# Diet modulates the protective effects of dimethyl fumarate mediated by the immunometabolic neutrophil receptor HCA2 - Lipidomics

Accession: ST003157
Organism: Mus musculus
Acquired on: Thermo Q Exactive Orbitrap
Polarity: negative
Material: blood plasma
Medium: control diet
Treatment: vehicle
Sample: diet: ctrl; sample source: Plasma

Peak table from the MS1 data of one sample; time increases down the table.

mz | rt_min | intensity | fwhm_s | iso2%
620.457 | 5.26 | 6.5e4 | 14 | -
466.939 | 5.26 | 4.2e4 | 17 | -
467.320 | 5.30 | 3.9e5 | 8 | -
508.357 | 5.30 | 3.3e5 | 12 | -
632.925 | 5.30 | 7.5e4 | 15 | -
738.890 | 5.30 | 4.3e4 | 29 | -
547.308 | 5.33 | 2.4e5 | 10 | -
615.296 | 5.33 | 1.2e5 | 8 | -
683.283 | 5.33 | 1.2e5 | 7 | -
819.259 | 5.33 | 5.9e4 | 5 | -
636.426 | 5.33 | 4.5e4 | 5 | -
534.372 | 5.33 | 4.1e4 | 10 | -
492.346 | 5.36 | 2.5e5 | 11 | -
582.415 | 5.36 | 2.4e5 | 11 | -
548.409 | 5.36 | 6.7e4 | 9 | -
472.347 | 5.36 | 6.7e4 | 6 | -
608.430 | 5.36 | 6.5e4 | 9 | -
550.389 | 5.36 | 6.1e4 | 9 | -
491.320 | 5.36 | 3.7e4 | 7 | -
522.393 | 5.39 | 2.5e5 | 11 | -
1269.768 | 5.39 | 8.4e4 | 10 | -
552.366 | 5.39 | 6.5e4 | 21 | -
683.933 | 5.39 | 5.0e4 | 27 | -
395.244 | 5.39 | 3.7e4 | 8 | -
422.307 | 5.42 | 1.1e5 | 8 | -
724.874 | 5.42 | 6.8e4 | 33 | -
446.331 | 5.42 | 5.3e4 | 8 | -
751.921 | 5.42 | 3.0e4 | 17 | -
520.378 | 5.44 | 3.0e4 | 12 | -
494.362 | 5.49 | 3.4e5 | 12 | -
698.478 | 5.49 | 2.8e4 | 10 | -
1151.703 | 5.54 | 4.1e4 | 11 | -
605.407 | 5.72 | 5.0e5 | 11 | -
923.508 | 5.72 | 1.3e5 | 11 | -
1008.471 | 5.77 | 3.0e5 | 11 | -
602.913 | 5.77 | 1.8e5 | 21 | -
564.936 | 5.77 | 1.4e5 | 21 | -
656.886 | 5.77 | 1.3e5 | 81 | -
510.882 | 5.77 | 1.0e5 | 24 | -
547.958 | 5.77 | 9.0e4 | 108 | -
351.135 | 5.77 | 7.1e4 | 26 | -
588.431 | 5.81 | 5.9e5 | 18 | -
325.184 | 5.81 | 4.4e5 | 12 | -
546.420 | 5.81 | 4.0e5 | 9 | -
520.910 | 5.81 | 3.9e5 | 15 | -
588.898 | 5.81 | 3.6e5 | 15 | -
361.163 | 5.81 | 3.6e5 | 15 | -
339.200 | 5.81 | 2.9e5 | 15 | -
615.945 | 5.81 | 2.3e5 | 15 | -
342.000 | 5.81 | 2.1e5 | 18 | -
555.214 | 5.81 | 2.0e5 | 9 | -
294.180 | 5.81 | 1.9e5 | 18 | -
459.327 | 5.81 | 1.5e5 | 21 | -
384.936 | 5.81 | 1.5e5 | 24 | -
634.473 | 5.81 | 1.5e5 | 15 | -
578.868 | 5.81 | 1.4e5 | 24 | -
409.312 | 5.86 | 7.4e5 | 12 | -
315.042 | 5.86 | 7.3e5 | 15 | -
293.176 | 5.86 | 4.8e5 | 15 | -
865.503 | 5.86 | 3.4e5 | 12 | -
311.169 | 5.86 | 2.8e5 | 18 | -
378.154 | 5.86 | 2.0e5 | 21 | -
300.005 | 5.86 | 1.8e5 | 18 | -
534.926 | 5.86 | 1.6e5 | 18 | -
452.923 | 5.86 | 1.6e5 | 21 | -
441.088 | 5.86 | 8.4e4 | 21 | -
650.440 | 5.92 | 2.0e5 | 24 | -
405.190 | 5.92 | 1.1e5 | 24 | -
624.426 | 5.97 | 6.1e5 | 23 | -
564.404 | 5.97 | 4.9e5 | 12 | -
1443.784 | 6.02 | 1.7e5 | 11 | -
786.510 | 6.02 | 1.1e5 | 14 | -
693.418 | 6.02 | 3.8e4 | 14 | -
802.562 | 6.02 | 3.2e4 | 22 | -
536.388 | 6.06 | 3.8e5 | 16 | -
1368.764 | 6.06 | 1.5e5 | 14 | 38
490.358 | 6.06 | 1.0e5 | 8 | -
594.394 | 6.06 | 6.8e4 | 16 | -
792.861 | 6.06 | 3.9e4 | 52 | -
568.362 | 6.06 | 3.4e4 | 52 | -
655.423 | 6.11 | 7.1e5 | 11 | -
1254.776 | 6.11 | 1.6e5 | 11 | -
866.557 | 6.11 | 1.6e5 | 19 | -
1205.752 | 6.11 | 1.6e5 | 11 | -
640.369 | 6.11 | 9.2e4 | 11 | -
604.376 | 6.11 | 8.7e4 | 19 | -
1245.745 | 6.11 | 7.5e4 | 11 | -
1270.763 | 6.11 | 7.0e4 | 13 | -
842.557 | 6.15 | 2.2e5 | 14 | -
841.503 | 6.15 | 1.0e5 | 16 | -
2953.822 | 6.15 | 6.9e4 | 36 | -
573.439 | 6.15 | 3.9e4 | 17 | -
780.547 | 6.20 | 1.1e5 | 11 | -
2822.748 | 6.20 | 7.1e4 | 38 | -
605.407 | 6.20 | 6.3e4 | 14 | -
806.498 | 6.20 | 3.3e4 | 11 | -
579.391 | 6.25 | 6.9e5 | 14 | 7
601.373 | 6.25 | 2.3e5 | 8 | -
817.504 | 6.25 | 1.4e5 | 19 | -
2865.780 | 6.25 | 8.5e4 | 33 | -
